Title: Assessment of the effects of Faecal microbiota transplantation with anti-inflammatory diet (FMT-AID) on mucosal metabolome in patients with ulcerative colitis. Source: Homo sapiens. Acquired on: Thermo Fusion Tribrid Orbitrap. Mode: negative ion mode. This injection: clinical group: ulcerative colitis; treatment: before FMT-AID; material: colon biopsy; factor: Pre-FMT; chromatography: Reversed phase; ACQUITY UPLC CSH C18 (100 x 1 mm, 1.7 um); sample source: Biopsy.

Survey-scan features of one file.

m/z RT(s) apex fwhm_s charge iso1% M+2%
137.0355 7 7.0e3 21 - - -
75.0097 8 6.4e3 21 - - -
132.0123 8 5.1e3 21 - - -
390.8746 14 1.1e4 27 - - -
152.9254 14 9.1e3 16 - - -
112.9877 14 8.7e3 20 - - -
266.8729 14 7.8e3 20 - - -
199.0976 14 6.9e3 23 - - -
209.9191 14 6.6e3 19 - - -
193.9322 14 6.5e3 14 - - -
159.1026 14 6.5e3 21 - - -
150.9163 14 6.1e3 14 - - -
194.0458 14 5.4e3 14 - - -
384.9356 14 5.3e3 11 - - -
168.0301 14 5.3e3 16 - - -
171.9317 16 7.9e3 11 - - -
219.8455 16 7.8e3 16 - - -
379.8394 16 6.3e3 12 - - -
132.0746 16 5.6e3 16 - - -
129.9362 17 9.8e4 19 - - -
91.0128 17 4.5e4 12 - - -
163.8973 17 3.2e4 16 - - -
174.9263 17 1.6e4 19 - - -
377.8440 17 1.4e4 16 - - -
130.9364 17 1.3e4 16 - - -
116.9420 17 1.3e4 21 - - -
165.8943 17 1.0e4 14 - - -
267.8481 17 7.9e3 23 - - -
488.8289 17 7.2e3 12 - - -
169.0506 17 6.7e3 21 - - -
147.9468 17 6.6e3 14 - - -
458.8618 17 6.6e3 12 - - -
85.9463 17 6.1e3 16 - - -
392.8697 17 6.1e3 14 - - -
574.7595 17 5.3e3 9 - - -
251.9383 17 5.1e3 11 - - -
139.0148 17 4.9e3 18 - - -
184.9159 19 4.7e4 21 - - -
148.9187 19 4.4e4 23 - - -
90.9934 19 3.0e4 14 - - -
328.9038 19 2.6e4 28 - - -
119.9074 19 2.3e4 16 - - -
348.8593 19 1.6e4 18 - - -
116.9306 19 1.4e4 16 - - -
336.8906 19 1.0e4 21 - - -
241.9000 19 9.0e3 16 - - -
157.9312 19 6.9e3 20 - - -
100.9258 19 6.4e3 14 - - -
455.8212 19 5.8e3 11 - - -
385.8737 19 5.6e3 14 - - -
303.9137 21 9.1e4 21 - - -
353.8961 21 5.1e4 19 - - -
371.9012 21 4.0e4 23 - - -
291.8651 21 3.2e4 18 - - -
102.9333 21 2.5e4 7 - - -
424.8183 21 2.4e4 18 - - -
311.8336 21 2.3e4 16 - - -
309.8702 21 2.0e4 21 - - -
289.8855 21 1.9e4 25 - - -
311.8520 21 1.7e4 18 - - -
154.9749 21 1.5e4 7 - - -
218.8538 21 1.5e4 18 - - -
257.8567 21 1.3e4 19 - - -
403.8787 21 1.2e4 20 - - -
379.8209 21 1.0e4 21 - - -
213.8877 21 9.7e3 18 - - -
247.9237 21 8.9e3 16 - - -
205.9327 21 7.5e3 21 - - -
139.0399 21 7.2e3 21 - - -
259.8561 21 7.2e3 12 - - -
320.8644 21 7.0e3 14 - - -
259.9097 21 6.6e3 16 - - -
286.9123 21 6.2e3 14 - - -
189.8889 21 5.8e3 20 - - -
237.0617 21 5.5e3 12 - - -
309.8566 23 4.4e4 18 - - -
275.9188 23 3.1e4 23 - - -
209.9269 23 2.6e4 21 - - -
208.9346 23 2.2e4 23 - - -
143.9353 23 1.4e4 20 - - -
98.9390 23 1.3e4 16 - - -
161.9356 23 1.2e4 12 - - -
350.8584 23 1.2e4 16 - - -
194.9058 23 1.0e4 20 - - -
385.8677 23 9.7e3 18 - - -
324.8589 23 9.5e3 16 - - -
396.8912 23 9.2e3 20 - - -
443.8655 23 8.8e3 20 - - -
278.8534 23 8.8e3 14 - - -
343.9061 23 8.3e3 14 - - -
117.9357 23 8.2e3 19 - - -
416.8469 23 7.1e3 18 - - -
287.9056 23 6.6e3 16 - - -
158.9409 23 6.4e3 9 - - -
358.8102 23 6.0e3 14 - - -
146.9311 23 5.9e3 12 - - -
114.9339 24 9.1e4 23 - - -
352.8538 24 6.7e4 18 - - -
261.8511 24 5.9e4 19 - - -
118.9267 24 5.5e4 23 - - -
99.9256 24 5.3e4 21 - - -
307.8908 24 3.8e4 19 - - -
356.8307 24 3.3e4 18 - - -
159.9390 24 2.8e4 16 - - -
420.8413 24 2.5e4 16 - - -
145.9235 24 2.2e4 18 - - -
375.8781 24 2.2e4 21 - - -
329.8386 24 1.8e4 16 - - -
116.9310 24 1.5e4 14 - - -
116.9142 24 1.3e4 21 - - -
536.8228 24 1.2e4 19 - - -
252.9164 24 1.0e4 21 - - -
490.8177 24 1.0e4 18 - - -
142.9289 24 9.8e3 20 - - -
301.9182 24 9.4e3 16 - - -
492.8059 24 8.9e3 16 - - -
439.8886 24 7.4e3 20 - - -
155.0713 24 7.2e3 11 - - -
182.9000 24 6.6e3 18 - - -
162.9336 24 5.8e3 9 - - -
201.9061 24 5.7e3 14 - - -
160.9354 26 1.0e5 16 - - -
134.8945 26 3.4e4 18 - - -
101.9336 26 2.7e4 18 - - -
268.8686 26 1.3e4 25 - - -
209.9354 26 1.1e4 18 - - -
322.8869 28 3.4e4 23 - - -
215.8685 28 2.4e4 23 - - -
369.8612 28 2.3e4 19 - - -
130.9440 28 1.8e4 20 - - -
324.8824 28 1.5e4 27 - - -
113.9261 28 1.3e4 18 - - -
482.8117 28 9.3e3 14 - - -
224.9214 28 6.2e3 19 - - -
365.8840 30 8.0e4 16 - - -
246.8866 30 6.9e4 11 - - -
204.9667 30 5.4e4 7 - - -
291.8838 30 3.9e4 20 - - -
264.9271 30 3.2e4 9 - - -
218.9824 30 2.3e4 7 - - -
174.9305 30 1.8e4 9 - - -
421.8420 30 1.5e4 5 - - -
174.9604 30 1.4e4 9 - - -
330.8390 30 8.2e3 16 - - -
372.9012 31 1.1e5 5 - - -
178.9490 31 6.5e4 9 - - -
114.9886 31 5.3e4 7 - - -
102.9886 31 5.1e4 7 - - -
150.9828 31 2.8e4 12 - - -
173.0067 33 9.8e4 9 - - -
326.9027 33 4.0e4 9 - - -
112.9714 33 2.6e4 11 - - -
112.9981 35 8.3e4 5 - - -
157.0117 35 5.6e4 7 - - -
158.9703 35 3.5e4 7 - - -
91.0061 35 8.2e3 14 - - -
298.8805 37 9.1e4 5 - - -
101.0050 42 1.0e5 5 - - -
113.0243 42 1.0e5 9 - - -
119.0349 42 1.0e5 12 - - -
299.1043 42 9.6e4 9 - - -
131.0825 42 9.5e4 9 - - -
173.5394 42 9.3e4 7 - - -
143.0350 42 7.9e4 9 - - -
203.9461 42 6.5e4 7 - - -
147.0103 42 6.2e4 7 - - -
361.0761 44 1.1e5 7 - - -
193.9892 44 1.1e5 11 - - -
145.0314 44 1.1e5 7 - - -
161.9355 44 7.1e4 9 - - -
258.0755 44 6.1e4 9 - - -
203.0347 44 5.1e4 7 - - -
400.0417 44 4.8e4 9 - - -
175.0419 46 1.0e5 5 - - -
159.0106 46 7.1e4 12 - - -
247.0574 46 6.1e4 9 - - -
173.5377 46 5.9e4 12 - - -
85.0293 47 1.1e5 16 - - -
233.0781 47 1.0e5 7 - - -
220.9430 47 1.0e5 9 - - -
314.9933 47 7.5e4 5 - - -
296.9827 47 5.8e4 5 - - -
301.0445 47 5.0e4 7 - - -
98.9838 47 3.9e4 23 - - -
259.0299 47 3.5e4 25 - - -
149.0455 49 1.0e5 9 - - -
203.7991 49 9.1e4 5 - - -
197.8027 49 8.3e4 9 - - -
197.8385 49 7.1e4 5 - - -
197.8135 49 6.6e4 7 - - -
96.9799 49 5.8e4 7 - - -
258.0387 49 5.6e4 16 - - -
103.0035 49 4.3e4 12 - - -
83.0137 49 3.5e4 14 - - -
303.0491 49 2.8e4 7 - - -
95.9904 49 2.0e4 23 - - -
365.0490 51 4.4e4 11 - - -
518.1369 51 3.8e4 9 - - -
537.0630 51 3.5e4 7 - - -
80.9758 51 2.8e4 16 - - -
342.0711 51 2.4e4 11 - - -
202.9961 51 2.3e4 9 - - -
99.0086 53 9.4e4 23 - - -
98.9737 53 7.7e4 21 - - -
241.0121 53 7.5e4 19 - - -
699.1167 53 7.3e4 7 - - -
361.0179 53 6.9e4 11 - - -
161.0626 53 6.4e4 14 - - -
763.1929 53 6.0e4 12 1 32 -
379.0285 53 5.6e4 11 - - -
500.1262 53 5.5e4 11 - - -
245.0070 53 5.5e4 14 - - -
391.0328 53 4.6e4 7 - - -
426.0575 53 4.4e4 9 - - -
408.0469 53 4.2e4 7 - - -
261.0730 53 4.0e4 12 - - -
261.0018 53 3.2e4 9 - - -
194.9413 53 3.0e4 11 - - -
194.9763 53 3.0e4 11 - - -
861.1702 53 2.2e4 9 - - -
207.0683 53 2.1e4 7 - - -
315.8847 53 1.9e4 30 - - -
478.0969 53 1.9e4 7 - - -
160.0663 53 1.7e4 9 - - -
99.9256 53 1.7e4 9 - - -
366.0266 53 1.3e4 9 - - -
270.9863 54 1.1e5 14 - - -
152.0022 54 1.1e5 39 - - -
132.9001 54 9.7e4 12 - - -
412.8825 54 9.4e4 12 - - -
476.9584 54 8.5e4 12 - - -
390.9005 54 8.4e4 11 - - -
504.0528 54 8.4e4 11 - - -
489.0419 54 8.0e4 14 - - -
196.9508 54 7.2e4 14 - - -
364.9447 54 6.6e4 12 - - -
429.0583 54 6.4e4 5 - - -
137.8917 54 6.3e4 12 - - -
358.9479 54 5.7e4 26 - - -
549.0632 54 5.6e4 12 - - -
173.0092 54 5.5e4 16 - - -
390.0809 54 5.0e4 18 - - -
574.9355 54 4.9e4 14 - - -
438.9815 54 4.8e4 14 - - -
386.9737 54 4.5e4 9 - - -
254.9914 54 4.4e4 12 - - -
132.9234 54 4.1e4 18 - - -
290.0106 54 4.1e4 14 - - -
424.9659 54 3.5e4 9 - - -
80.9760 54 3.1e4 23 - - -
80.9666 54 2.9e4 16 - - -
421.0391 54 2.9e4 12 - - -
169.8335 54 2.8e4 25 - - -
439.0497 54 2.6e4 11 - - -
484.9871 54 2.3e4 9 - - -
602.0302 54 2.2e4 7 - - -
124.9913 54 2.1e4 23 - - -
374.9056 54 2.1e4 7 - - -
210.9105 54 2.1e4 7 - - -
310.9788 54 2.0e4 39 - - -
510.8593 54 2.0e4 7 - - -
268.9162 54 2.0e4 18 - - -
308.9557 54 1.8e4 9 - - -
145.9235 54 1.7e4 7 - - -
170.9969 54 1.5e4 26 - - -
268.9833 54 1.4e4 9 - - -
378.9815 56 9.2e4 44 - - -
429.0206 56 8.3e4 18 - - -
371.0151 56 7.5e4 25 - - -
356.9908 56 6.7e4 12 - - -
388.0653 56 5.3e4 11 - - -
102.0195 56 5.0e4 9 - - -
197.8950 56 4.9e4 11 - - -
381.8118 56 4.8e4 14 - - -
110.9756 56 4.7e4 12 - - -
250.9728 56 4.5e4 18 - - -
260.9337 56 4.4e4 11 - - -
266.9585 56 4.3e4 9 - - -
617.0298 56 4.1e4 9 - - -
396.8875 56 3.9e4 16 - - -
198.9179 56 3.8e4 12 - - -
192.9673 56 3.7e4 19 - - -
552.9536 56 3.7e4 9 - - -
306.9393 56 3.6e4 14 - - -
252.9054 56 3.5e4 11 - - -
167.8367 56 3.4e4 19 - - -
294.9279 56 3.1e4 11 - - -
194.9424 56 2.9e4 11 - - -
321.8086 56 2.7e4 39 - - -
236.0236 56 2.6e4 9 - - -
158.9253 56 2.2e4 11 - - -
333.8953 56 2.1e4 39 - - -
313.0097 56 2.0e4 18 - - -
330.8705 56 1.9e4 7 - - -
294.9991 58 8.9e4 32 - - -
118.9483 58 6.6e4 30 - - -
298.9106 58 4.8e4 39 - - -
560.0793 58 4.8e4 16 - - -
319.8115 58 4.5e4 12 - - -
259.0682 58 4.0e4 23 - - -
261.8054 58 3.8e4 42 - - -
303.8166 58 3.7e4 18 - - -
190.9517 58 3.5e4 23 - - -
80.9825 58 3.0e4 26 - - -
231.0277 58 2.5e4 26 - - -
343.0203 58 2.1e4 18 - - -
365.8167 58 2.0e4 21 - - -
231.8633 58 2.0e4 11 - - -
496.0032 58 1.8e4 7 - - -
445.8878 58 1.8e4 39 - - -
369.9772 58 1.7e4 23 - - -
194.9157 58 1.6e4 14 - - -
399.0103 58 1.5e4 11 - - -
701.1921 60 6.2e4 11 - - -
132.9976 60 6.2e4 9 - - -
303.0125 60 6.0e4 9 - - -
214.9963 60 5.7e4 7 - - -
159.0106 60 5.6e4 7 - - -
133.0176 60 5.6e4 7 - - -
290.0883 60 4.7e4 14 - - -
326.0650 60 4.6e4 14 - - -
221.9026 60 4.5e4 27 - - -
190.9730 60 4.4e4 28 - - -
363.0335 60 4.1e4 7 - - -
232.9395 60 3.7e4 7 - - -
230.0153 60 3.7e4 32 - - -
343.0520 60 3.1e4 9 - - -
258.9757 60 2.9e4 23 - - -
460.9635 60 2.2e4 23 - - -
266.9890 60 2.0e4 37 - - -
321.0230 60 2.0e4 11 - - -
541.0346 60 1.2e4 16 - - -
301.0430 61 1.1e5 5 - - -
71.0137 61 8.1e4 9 - - -
257.8792 61 7.4e4 14 - - -
304.1153 61 6.0e4 7 - - -
259.8763 61 5.5e4 12 - - -
173.5395 61 4.5e4 11 - - -
211.0014 61 4.4e4 9 - - -
295.8529 61 3.1e4 25 - - -
310.9941 61 3.0e4 25 - - -
173.0568 61 2.6e4 7 - - -
142.9984 61 2.2e4 16 - - -
80.9668 61 2.0e4 27 - - -
257.0071 61 1.8e4 19 - - -
115.0207 63 1.1e5 30 - - -
186.0456 63 8.3e4 5 - - -
148.0437 63 7.3e4 5 - - -
357.0705 63 5.2e4 5 - - -
217.0133 63 5.2e4 12 - - -
125.0010 63 4.6e4 25 - - -
89.0152 63 3.0e4 25 - - -
91.0285 63 3.0e4 34 - - -
307.0481 63 2.5e4 9 - - -
382.0312 63 2.3e4 21 - - -
293.8560 63 2.2e4 25 - - -
89.0224 63 1.6e4 18 - - -
126.9981 63 1.5e4 19 - - -
462.1022 63 1.4e4 27 - - -
355.0551 65 6.4e4 9 - - -
439.0162 65 4.0e4 7 - - -
360.9983 65 2.9e4 11 - - -
443.0756 65 2.5e4 7 - - -
96.9804 65 2.4e4 28 - - -
245.8104 67 7.5e4 34 - - -
341.0302 67 4.8e4 11 - - -
271.8270 67 3.0e4 30 - - -
146.9619 67 3.0e4 30 - - -
273.8241 67 2.9e4 27 - - -
143.9703 67 2.8e4 27 - - -
461.0860 67 2.4e4 7 - - -
239.8211 67 1.9e4 16 - - -
280.0365 67 1.6e4 7 - - -
302.0106 67 1.4e4 12 - - -
459.0678 68 3.4e4 37 - - -
398.9980 68 1.8e4 7 - - -
281.0200 68 1.6e4 25 - - -
152.9958 70 2.9e4 41 - - -
80.9829 70 2.4e4 19 - - -
300.0398 70 2.3e4 44 - - -
114.0243 70 2.1e4 25 - - -
362.9866 70 2.0e4 27 - - -
383.8876 70 1.5e4 28 - - -
230.9443 70 1.3e4 27 - - -
182.9231 70 1.2e4 20 - - -
222.8423 70 1.1e4 23 - - -
184.9386 70 1.0e4 12 - - -
288.9499 70 9.0e3 12 - - -
200.9335 72 5.8e4 42 - - -
160.0299 72 1.2e4 25 - - -
169.8994 72 1.1e4 21 - - -
366.0574 74 1.7e4 11 - - -
78.9187 74 1.5e4 39 - - -
239.7605 74 1.2e4 18 - - -
176.8367 74 1.2e4 41 - - -
201.0419 74 1.1e4 20 - - -
298.9631 74 1.1e4 18 - - -
428.0575 74 1.1e4 12 - - -
177.0192 74 1.0e4 25 - - -
249.8661 74 9.8e3 23 - - -
